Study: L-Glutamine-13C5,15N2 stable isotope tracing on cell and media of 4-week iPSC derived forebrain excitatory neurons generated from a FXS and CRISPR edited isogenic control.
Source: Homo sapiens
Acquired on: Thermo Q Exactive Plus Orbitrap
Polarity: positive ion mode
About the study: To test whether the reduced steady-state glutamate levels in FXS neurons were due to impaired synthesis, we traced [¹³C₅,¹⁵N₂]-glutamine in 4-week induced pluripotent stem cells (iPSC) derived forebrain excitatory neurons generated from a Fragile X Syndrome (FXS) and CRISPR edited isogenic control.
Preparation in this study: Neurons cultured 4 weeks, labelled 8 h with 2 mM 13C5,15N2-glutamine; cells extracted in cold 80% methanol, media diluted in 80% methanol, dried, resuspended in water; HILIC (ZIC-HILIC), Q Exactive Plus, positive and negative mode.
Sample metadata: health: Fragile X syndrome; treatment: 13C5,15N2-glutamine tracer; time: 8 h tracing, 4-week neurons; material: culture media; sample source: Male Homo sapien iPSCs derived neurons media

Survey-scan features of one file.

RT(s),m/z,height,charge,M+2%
342,443.196,1.2e6,1,-
342,388.157,1.2e6,-,-
342,138.049,9.1e5,-,-
342,104.053,8.2e5,-,-
343,188.071,4.4e6,1,-
343,88.076,4.2e6,-,-
343,327.206,1.6e6,-,-
345,74.097,5.6e6,-,-
345,205.097,3.9e6,1,-
346,261.088,1.2e7,1,4
346,277.062,4.9e6,1,8
346,302.115,9.9e5,1,-
348,116.071,1.9e6,-,-
348,283.070,1.1e6,1,-
350,130.159,3.1e6,1,-
350,139.050,2.0e6,1,-
355,83.061,9.6e5,-,-
361,88.076,4.3e6,-,-
363,72.082,3.3e6,-,-
363,127.050,2.4e6,-,-
365,128.954,1.2e6,-,-
366,100.113,1.1e6,-,-
368,72.082,5.0e6,-,-
368,104.107,1.2e6,-,-
369,171.149,3.1e6,-,-
369,111.092,1.4e6,-,-
371,127.050,3.7e6,1,-
372,100.113,1.1e6,-,-
377,74.097,5.0e6,-,-
377,123.103,1.2e6,-,-
378,72.082,1.1e7,-,-
378,189.124,4.8e6,1,-
378,81.045,9.3e5,1,-
379,90.092,8.8e5,-,-
382,118.087,2.2e7,1,-
382,72.081,1.2e7,1,-
382,123.103,1.4e6,-,-
384,146.165,8.9e5,-,-
387,117.074,2.6e6,-,-
387,70.066,2.3e6,-,-
388,74.097,6.2e6,-,-
392,97.077,9.1e5,-,-
394,70.066,3.3e6,1,3
394,90.092,1.0e6,-,-
394,293.171,1.0e6,1,-
395,116.071,7.1e7,1,1
395,121.088,1.4e7,-,-
395,136.076,3.2e6,-,-
395,117.068,1.4e6,-,-
395,74.079,1.1e6,-,-
395,122.085,9.4e5,-,-
397,250.051,1.5e6,1,10
397,104.107,1.1e6,-,-
397,119.081,8.7e5,-,-
400,234.077,2.9e6,1,5
400,226.045,1.3e6,1,-
400,146.165,9.2e5,-,-
401,182.081,1.5e7,1,1
401,136.076,3.9e6,1,-
401,165.055,3.5e6,1,-
401,188.101,1.7e6,1,-
401,123.044,1.5e6,1,-
401,131.118,1.3e6,-,-
401,119.049,8.1e5,1,-
404,90.092,2.3e6,1,-
408,74.097,6.3e6,-,-
408,131.118,1.3e6,-,-
408,83.061,9.4e5,-,-
410,130.159,1.9e6,-,-
410,146.165,1.0e6,-,-
411,111.092,1.7e6,-,-
414,104.071,1.5e6,1,-
415,74.097,6.7e6,-,-
415,118.123,2.2e6,1,-
415,128.954,1.2e6,-,-
417,122.081,9.6e6,1,-
417,118.087,9.6e5,-,-
418,113.108,3.2e6,-,-
420,162.113,4.3e7,1,1
420,90.092,1.0e6,-,-
420,146.165,1.0e6,-,-
420,83.061,8.9e5,-,-
421,130.159,2.1e6,-,-
423,146.118,1.6e7,1,6
423,88.076,4.6e6,-,-
423,171.149,3.2e6,-,-
424,198.089,2.1e6,1,-
424,87.045,1.3e6,1,7
427,74.097,6.4e6,-,-
429,116.071,2.1e6,-,-
429,188.035,1.1e6,1,-
430,166.053,1.2e7,1,6
430,149.027,1.4e6,1,5
430,118.087,9.9e5,-,-
430,132.102,8.4e5,-,-
431,255.101,3.1e6,1,6
434,88.113,1.0e6,1,-
436,168.077,4.7e6,1,1
441,116.071,1.8e6,-,-
444,713.067,2.5e6,1,79
444,711.070,2.2e6,1,-
444,338.050,1.6e6,-,-
444,340.047,1.3e6,-,-
444,446.054,1.2e6,-,-
444,709.073,1.2e6,1,-
444,717.061,1.1e6,1,46
444,444.057,1.1e6,-,-
444,499.057,9.5e5,-,-
444,336.053,8.2e5,-,-
449,282.118,2.0e6,1,-
450,212.095,2.6e7,1,5
452,116.071,2.3e6,-,-
452,111.092,1.7e6,-,-
452,104.107,1.4e6,-,-
452,205.068,1.2e6,1,-
454,74.097,6.3e6,-,-
456,234.077,5.6e6,1,4
456,203.053,1.6e6,1,-
456,244.098,1.5e6,1,-
456,391.102,1.4e6,1,-
459,120.066,4.2e7,1,-
459,74.061,8.6e6,1,-
459,102.055,8.1e6,1,-
459,217.062,4.5e6,1,5
459,316.140,3.3e6,1,-
459,195.080,1.7e6,1,6
459,233.036,9.8e5,-,-
460,113.108,3.3e6,-,-
460,83.061,9.4e5,-,-
462,106.087,2.9e6,-,-
463,74.097,7.5e6,-,-
463,132.071,3.6e6,-,-
464,90.055,8.9e6,-,-
464,72.081,3.3e6,-,-
464,132.066,1.7e6,-,-
464,136.063,8.4e5,-,-
467,132.077,5.7e8,1,-
467,136.048,1.2e6,-,-
469,133.074,6.2e6,-,-
469,89.055,2.1e6,-,-
469,263.146,1.2e6,-,-
470,136.077,3.2e6,-,-
470,132.087,1.4e6,-,-
470,86.097,9.3e5,-,-
472,114.067,4.8e6,1,-
472,537.195,2.2e6,1,-
472,154.059,1.4e6,-,-
472,132.085,1.0e6,-,-
472,133.083,9.7e5,-,-
473,258.110,1.6e8,1,1
473,280.092,3.5e7,1,1
473,106.087,1.1e7,1,-
473,104.107,7.7e6,1,-
473,74.097,7.3e6,-,-
473,296.066,5.8e6,1,6
473,146.165,1.5e6,-,-
473,132.084,1.5e6,-,-
473,389.179,1.2e6,-,-
473,221.019,9.5e5,-,-
474,130.050,1.4e7,-,-
474,153.090,1.1e7,-,-
474,515.213,1.2e6,1,-
474,362.084,9.4e5,-,-
476,88.076,5.5e6,-,-
476,133.060,2.6e6,1,-
477,84.045,4.7e6,-,-
477,149.083,9.0e5,-,-
479,130.050,2.1e7,1,-
479,85.042,1.6e6,-,-
479,158.059,1.6e6,-,-
479,154.080,1.6e6,-,-
479,136.069,1.3e6,-,-
479,138.068,1.2e6,-,-
479,348.070,8.2e5,-,-
480,89.055,5.2e7,-,-
480,153.090,1.6e7,1,-
480,176.069,1.4e7,-,-
480,148.074,1.4e7,-,-
480,158.046,1.1e6,-,-
480,169.059,8.8e5,-,-
482,156.077,9.6e6,-,-
482,72.081,3.2e6,-,-
482,171.077,1.8e6,1,-
482,192.043,1.3e6,-,-
482,136.058,1.2e6,-,-
482,175.072,9.2e5,-,-
483,151.084,3.1e6,1,-
483,162.097,2.4e6,-,-
483,150.087,2.1e6,-,-
483,156.092,1.6e6,-,-
483,154.093,1.4e6,-,-
483,150.080,1.4e6,-,-
483,198.051,1.1e6,-,-
484,136.064,2.0e8,1,-
484,131.047,7.4e6,1,11
484,131.053,3.1e6,-,-
484,110.072,2.6e6,-,-
484,152.081,1.3e6,-,-
484,250.051,1.1e6,-,-
484,110.027,8.4e5,-,-
